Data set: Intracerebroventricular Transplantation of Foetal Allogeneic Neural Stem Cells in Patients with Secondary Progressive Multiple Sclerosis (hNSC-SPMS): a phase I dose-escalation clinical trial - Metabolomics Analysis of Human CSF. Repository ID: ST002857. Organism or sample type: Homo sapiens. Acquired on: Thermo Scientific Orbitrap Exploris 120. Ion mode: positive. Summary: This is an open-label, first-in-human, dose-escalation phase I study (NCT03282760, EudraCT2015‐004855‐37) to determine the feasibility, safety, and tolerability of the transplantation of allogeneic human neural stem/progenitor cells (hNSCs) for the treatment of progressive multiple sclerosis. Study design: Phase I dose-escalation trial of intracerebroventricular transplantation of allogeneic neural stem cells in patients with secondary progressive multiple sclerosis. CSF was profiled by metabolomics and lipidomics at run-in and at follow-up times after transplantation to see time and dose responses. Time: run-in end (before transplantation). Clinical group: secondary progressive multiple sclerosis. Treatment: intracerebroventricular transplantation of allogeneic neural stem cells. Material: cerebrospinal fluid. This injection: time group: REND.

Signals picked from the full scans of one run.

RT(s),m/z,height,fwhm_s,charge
1,69.9938,4.9e4,2,-
2,115.0173,8.0e4,2,-
2,118.0864,8.2e5,4,-
2,288.8925,5.9e4,6,-
2,295.8831,5.9e4,9,-
3,143.9590,1.8e5,3,-
3,87.5057,9.5e4,4,-
3,78.5003,9.4e4,3,-
3,306.8948,6.3e4,6,-
3,103.5093,5.5e4,3,-
3,155.9936,1.5e5,8,-
3,89.0108,1.1e5,4,-
3,127.9722,6.0e4,4,-
3,143.9628,5.3e4,3,-
3,196.9936,5.1e4,5,-
3,138.9954,4.9e4,4,-
3,264.8729,1.3e5,6,-
3,101.0118,1.1e5,4,-
3,181.9958,9.9e4,2,-
3,282.8835,5.3e4,4,-
3,163.9839,5.1e4,8,-
3,100.0140,3.3e5,4,-
3,105.0164,1.6e5,6,-
3,114.0216,6.7e4,6,-
3,226.9545,6.5e4,5,-
3,303.9042,5.4e4,7,-
3,98.5220,5.2e4,1,-
3,155.9856,5.1e4,3,-
4,184.9855,8.3e5,26,1
4,246.8623,6.8e4,5,-
4,122.9639,6.3e4,5,-
4,249.9573,6.0e4,14,-
4,92.0144,5.2e4,2,-
4,103.9557,4.8e4,5,-
4,89.0084,4.0e5,15,-
4,115.9642,3.3e5,4,-
4,107.5176,1.4e5,2,-
4,116.5243,1.4e5,5,-
4,286.8920,7.1e4,6,-
4,67.9959,6.5e4,6,-
4,353.2664,5.6e4,35,-
4,215.1279,5.0e4,3,-
4,336.8027,4.7e4,4,-
4,328.9155,2.6e5,6,-
4,99.5149,1.7e5,3,-
4,179.4932,6.7e4,10,-
4,559.1318,6.1e4,9,-
4,476.3222,5.4e4,3,-
4,334.0462,5.2e4,4,-
5,101.0102,1.0e5,5,-
5,113.0295,9.9e4,3,-
5,181.9959,8.2e4,2,-
5,138.9801,6.3e4,5,-
5,167.1067,5.5e4,6,-
5,318.7921,5.5e4,4,-
5,114.5257,5.1e4,2,-
5,204.0866,5.0e4,2,-
5,161.9696,1.7e5,12,-
5,365.1935,5.8e4,7,-
5,118.0294,5.7e4,5,-
5,141.0146,5.3e4,3,-
5,140.0707,5.2e4,8,-
5,143.9968,4.9e4,9,-
5,168.9987,4.7e4,4,-
5,224.4650,4.9e4,4,-
5,300.5550,4.7e4,2,-
5,190.9793,2.7e5,31,-
5,289.8891,5.9e4,8,-
6,148.0185,7.2e4,31,-
6,115.0173,7.2e4,3,-
6,69.4952,5.5e4,2,-
6,165.9829,9.6e4,12,-
6,224.9885,7.4e4,11,-
6,78.5004,7.3e4,4,-
6,225.1849,5.0e4,30,-
7,68.9935,8.2e5,4,-
7,115.9642,2.9e5,2,-
7,100.0140,2.9e5,1,-
7,181.9958,8.0e4,4,-
7,171.1015,5.3e4,5,-
7,225.2213,4.9e4,15,-
7,113.0294,7.9e4,1,-
7,249.5929,4.7e4,9,-
7,101.0117,1.1e5,3,-
8,87.5058,9.3e4,8,-
8,284.2948,5.1e4,32,-
8,69.0698,4.9e4,8,-
9,100.0141,3.0e5,28,-
9,107.0199,2.3e5,11,-
9,113.0295,6.1e4,4,-
9,90.5071,7.8e5,3,-
9,115.9642,2.7e5,1,-
9,109.5243,5.1e4,8,-
10,78.5004,5.4e4,6,-
10,143.9589,1.4e5,4,-
10,115.9642,3.1e5,5,-
11,342.3085,4.9e4,18,-
11,311.2217,6.1e4,12,-
11,129.0183,5.1e4,2,-
11,356.0695,4.9e4,5,-
